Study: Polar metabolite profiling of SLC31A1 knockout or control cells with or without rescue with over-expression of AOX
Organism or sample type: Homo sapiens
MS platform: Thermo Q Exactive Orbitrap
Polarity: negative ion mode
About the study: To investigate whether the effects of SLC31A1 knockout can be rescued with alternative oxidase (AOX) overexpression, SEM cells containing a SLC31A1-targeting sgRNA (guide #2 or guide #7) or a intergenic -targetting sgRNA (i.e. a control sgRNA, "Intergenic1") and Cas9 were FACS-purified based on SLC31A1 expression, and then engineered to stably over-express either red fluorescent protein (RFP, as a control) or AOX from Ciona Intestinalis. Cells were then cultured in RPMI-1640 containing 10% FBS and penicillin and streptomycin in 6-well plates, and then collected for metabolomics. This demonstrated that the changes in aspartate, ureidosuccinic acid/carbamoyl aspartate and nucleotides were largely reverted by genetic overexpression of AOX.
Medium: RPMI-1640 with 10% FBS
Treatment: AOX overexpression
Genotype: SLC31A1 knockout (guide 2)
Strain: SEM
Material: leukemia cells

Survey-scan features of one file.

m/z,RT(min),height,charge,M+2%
135.030,7.93,5.6e8,1,1
226.997,7.93,2.8e6,1,-
320.998,7.93,2.0e6,-,-
271.067,7.93,1.9e6,-,-
177.041,7.93,1.8e6,-,-
208.986,7.93,1.6e6,-,-
245.043,7.96,3.4e6,-,-
309.047,7.98,8.8e6,1,-
281.051,7.98,8.6e6,1,1
96.970,8.01,5.9e6,-,-
145.007,8.01,3.7e6,-,-
191.020,8.03,1.9e7,1,-
129.019,8.03,1.4e7,-,-
291.036,8.03,8.9e6,1,-
337.042,8.03,6.2e6,1,-
87.009,8.03,5.9e6,1,-
142.999,8.03,4.1e6,-,-
182.988,8.03,2.4e6,-,-
289.037,8.03,2.2e6,1,-
98.967,8.03,2.2e6,-,-
144.007,8.03,1.7e6,-,-
145.014,8.06,7.8e8,1,1
115.004,8.06,1.9e7,-,-
136.033,8.06,1.0e7,-,-
180.991,8.06,5.7e6,-,-
71.014,8.06,4.9e6,-,-
363.038,8.06,3.4e6,1,-
99.009,8.06,2.8e6,-,-
391.033,8.06,1.6e6,1,-
88.040,8.08,2.9e6,-,-
179.056,8.08,2.0e6,-,-
190.036,8.11,2.3e7,1,1
145.021,8.11,4.8e6,-,-
145.023,8.11,1.9e6,-,-
161.009,8.11,1.7e6,-,-
88.004,8.13,3.6e6,-,-
160.025,8.13,1.8e6,-,-
174.041,8.16,5.2e6,-,-
103.004,8.23,1.0e7,-,-
99.009,8.23,1.9e6,-,-
231.051,8.26,3.7e6,1,-
169.014,8.28,2.0e6,-,-
394.966,8.31,2.0e7,1,8
257.982,8.31,3.6e6,1,15
306.986,8.31,2.7e6,1,-
136.033,8.38,4.5e6,-,-
391.089,8.38,2.2e6,1,3
309.064,8.41,1.1e7,1,-
337.059,8.41,5.1e6,-,-
87.009,8.41,2.8e6,-,-
308.068,8.41,2.4e6,-,-
311.062,8.48,3.6e6,-,-
96.970,8.48,2.9e6,-,-
147.030,8.48,2.5e6,-,-
75.009,8.48,1.9e6,-,-
99.009,8.48,1.8e6,-,-
165.041,8.50,1.7e8,1,1
335.063,8.52,3.4e6,-,-
339.075,8.53,2.6e7,1,2
338.078,8.53,6.6e6,-,-
94.981,8.53,3.5e6,-,-
365.054,8.53,2.3e6,1,-
265.057,8.60,2.7e6,-,-
245.030,8.65,2.9e6,1,-
341.073,8.65,2.4e6,1,2
339.058,8.67,3.7e6,-,-
349.059,8.68,4.5e6,1,-
124.007,8.75,1.4e7,-,-
87.009,8.75,1.3e7,-,-
175.017,8.78,1.6e7,-,-
175.013,8.78,6.5e6,-,-
174.017,8.78,5.2e6,-,-
300.040,8.78,4.3e6,1,-
175.011,8.78,2.7e6,-,-
86.001,8.78,1.8e6,-,-
351.057,8.80,5.8e7,1,-
359.043,8.80,1.7e7,1,4
175.033,8.80,1.6e7,-,-
175.086,8.80,8.3e6,-,-
174.960,8.80,4.4e6,-,-
358.047,8.80,3.7e6,-,-
176.028,8.83,1.7e8,1,-
175.035,8.83,7.0e6,-,-
175.038,8.83,3.0e6,-,-
174.963,8.85,7.5e6,-,-
175.000,8.85,2.7e6,-,-
115.004,8.88,5.6e7,1,-
87.009,8.88,1.5e7,-,-
346.056,8.88,6.3e6,1,-
522.088,8.88,4.7e6,1,-
113.024,8.88,4.2e6,-,-
178.032,8.88,2.5e6,-,-
85.029,8.88,2.0e6,-,-
175.025,8.90,2.4e9,-,-
99.009,8.90,3.2e6,-,-
112.988,8.92,2.4e6,-,-
175.089,8.95,3.8e6,-,-
331.072,8.97,4.0e6,-,-
409.099,8.99,4.8e6,1,3
127.004,9.00,6.7e6,-,-
373.040,9.00,4.1e6,-,-
145.062,9.00,3.1e6,-,-
175.040,9.00,2.5e6,-,-
111.009,9.02,4.0e6,-,-
195.051,9.05,2.5e6,-,-
391.089,9.07,2.3e6,1,-
406.009,9.10,2.5e6,1,3
247.046,9.12,1.9e6,-,-
367.053,9.17,7.3e6,-,-
174.964,9.17,2.4e6,-,-
321.047,9.17,1.7e6,-,-
129.019,9.20,6.2e6,-,-
277.944,9.22,4.6e6,1,10
175.017,9.22,4.6e6,-,-
323.063,9.22,2.7e6,-,-
135.030,9.27,4.6e6,-,-
175.015,9.27,2.0e6,-,-
175.088,9.27,1.8e6,-,-
94.981,9.30,4.7e6,-,-
128.035,9.30,3.0e6,-,-
305.052,9.30,2.5e6,-,-
277.057,9.37,9.1e6,1,-
335.062,9.37,2.4e6,1,3
146.046,9.39,5.1e7,1,1
128.035,9.39,8.3e6,1,-
145.014,9.42,7.2e6,-,-
94.981,9.42,4.8e6,-,-
138.020,9.42,4.3e6,-,-
435.079,9.44,8.9e6,1,4
174.041,9.44,3.5e6,1,-
375.038,9.52,1.7e6,1,3
182.059,9.54,4.9e6,1,-
75.009,9.57,1.4e7,1,-
96.970,9.57,5.3e6,-,-
244.059,9.57,3.1e6,-,-
506.059,9.59,2.2e6,1,8
123.999,9.59,1.8e6,-,-
503.055,9.61,1.8e7,1,8
394.966,9.62,2.6e7,1,8
304.061,9.62,8.2e6,1,5
257.982,9.62,5.1e6,-,-
385.063,9.62,3.4e6,-,-
306.986,9.62,1.7e6,1,6
171.007,9.72,7.6e6,1,-
94.981,9.72,5.0e6,-,-
99.009,9.74,2.7e6,-,-
275.041,9.76,1.7e6,-,-
339.058,9.78,1.7e6,1,-
138.020,9.79,3.6e6,-,-
89.024,9.79,2.1e6,-,-
87.009,9.81,8.1e6,-,-
111.009,9.81,4.9e6,1,-
419.069,9.83,3.1e6,-,-
129.019,9.84,2.1e7,1,1
409.044,9.84,4.1e6,1,3
427.054,9.84,3.5e6,1,5
99.009,9.84,3.2e6,-,-
117.019,9.84,2.6e6,1,-
383.047,9.84,2.6e6,-,-
85.030,9.84,1.6e6,-,-
426.023,9.86,2.2e7,1,3
401.058,9.86,4.3e6,1,5
147.030,9.86,3.0e7,1,1
191.020,9.86,2.8e7,1,-
209.031,9.86,9.9e6,1,2
101.024,9.86,1.9e6,-,-
164.057,9.89,6.6e6,1,-
606.076,9.91,3.2e6,1,6
394.965,9.94,4.0e7,1,8
257.982,9.94,7.5e6,-,-
306.986,9.94,6.7e6,1,9
231.051,9.94,1.8e6,1,3
341.073,9.96,3.3e6,-,-
101.024,9.96,1.9e6,1,-
425.039,9.98,2.1e6,-,-
407.028,9.98,1.7e6,1,-
75.009,10.04,1.5e7,-,-
423.023,10.04,7.3e6,1,-
415.037,10.04,4.8e6,1,-
422.027,10.04,1.9e6,-,-
163.025,10.06,2.3e7,1,1
207.015,10.11,2.1e7,1,2
394.966,10.16,2.3e7,1,8
75.009,10.16,1.5e7,-,-
257.982,10.16,5.9e6,-,-
176.028,10.16,3.8e6,1,-
306.986,10.16,2.7e6,1,8
105.019,10.24,1.3e7,-,-
394.967,10.26,6.3e7,1,11
257.982,10.26,9.1e6,-,-
306.986,10.26,8.8e6,1,8
128.035,10.26,2.4e6,1,-
96.970,10.29,3.9e6,-,-
123.999,10.29,1.8e6,-,-
177.004,10.32,2.0e6,-,-
170.994,10.34,2.8e6,1,-
363.002,10.34,2.1e6,-,-
96.970,10.37,4.8e6,-,-
133.014,10.39,2.0e7,1,1
115.004,10.39,2.1e6,-,-
